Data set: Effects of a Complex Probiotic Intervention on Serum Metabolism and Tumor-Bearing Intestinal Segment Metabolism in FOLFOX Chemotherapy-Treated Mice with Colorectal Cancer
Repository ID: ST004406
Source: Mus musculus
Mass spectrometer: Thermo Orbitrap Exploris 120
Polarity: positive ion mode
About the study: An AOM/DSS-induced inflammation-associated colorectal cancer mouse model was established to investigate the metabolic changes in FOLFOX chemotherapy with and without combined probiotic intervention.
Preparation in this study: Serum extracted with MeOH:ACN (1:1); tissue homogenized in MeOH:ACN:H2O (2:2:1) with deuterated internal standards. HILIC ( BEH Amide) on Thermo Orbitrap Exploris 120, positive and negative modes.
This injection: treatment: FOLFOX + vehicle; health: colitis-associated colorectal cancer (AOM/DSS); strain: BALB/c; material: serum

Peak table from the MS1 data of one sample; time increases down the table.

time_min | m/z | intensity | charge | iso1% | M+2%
1.25 | 341.008 | 2.2e5 | - | - | -
1.25 | 197.973 | 2.0e5 | - | - | -
1.25 | 141.067 | 1.9e5 | - | - | -
1.25 | 1114.085 | 1.7e5 | - | - | -
1.25 | 884.535 | 1.6e5 | - | - | -
1.25 | 196.067 | 1.6e5 | - | - | -
1.25 | 438.379 | 1.5e5 | - | - | -
1.25 | 883.540 | 1.4e5 | - | - | -
1.25 | 556.442 | 1.3e5 | - | - | -
1.25 | 1113.084 | 1.2e5 | - | - | -
1.26 | 658.066 | 1.1e6 | - | - | -
1.26 | 181.053 | 8.7e5 | - | - | -
1.26 | 723.052 | 5.9e5 | - | - | -
1.26 | 1112.588 | 4.9e5 | - | - | -
1.26 | 978.084 | 4.0e5 | - | - | -
1.26 | 345.002 | 3.6e5 | - | - | -
1.26 | 611.053 | 2.2e5 | - | - | -
1.26 | 1087.416 | 2.0e5 | - | - | -
1.26 | 715.562 | 1.9e5 | - | - | -
1.26 | 871.576 | 1.8e5 | - | - | -
1.26 | 194.070 | 1.7e5 | - | - | -
1.26 | 199.970 | 1.7e5 | - | - | -
1.26 | 86.071 | 1.6e5 | - | - | -
1.26 | 137.046 | 1.6e5 | - | - | -
1.26 | 98.096 | 1.5e5 | - | - | -
1.26 | 1070.414 | 1.4e5 | - | - | -
1.26 | 512.415 | 8.9e4 | - | - | -
1.27 | 1190.096 | 2.9e6 | - | - | -
1.27 | 114.070 | 1.6e6 | - | - | -
1.27 | 551.061 | 1.6e6 | - | - | -
1.27 | 1188.099 | 1.5e6 | - | - | -
1.27 | 819.073 | 1.4e6 | - | - | -
1.27 | 821.070 | 1.3e6 | - | - | -
1.27 | 817.076 | 1.1e6 | - | - | -
1.27 | 823.067 | 9.2e5 | - | - | -
1.27 | 606.061 | 5.6e5 | - | - | -
1.27 | 825.064 | 4.4e5 | - | - | -
1.27 | 720.019 | 4.4e5 | - | - | -
1.27 | 815.078 | 4.4e5 | - | - | -
1.27 | 114.074 | 4.3e5 | - | - | -
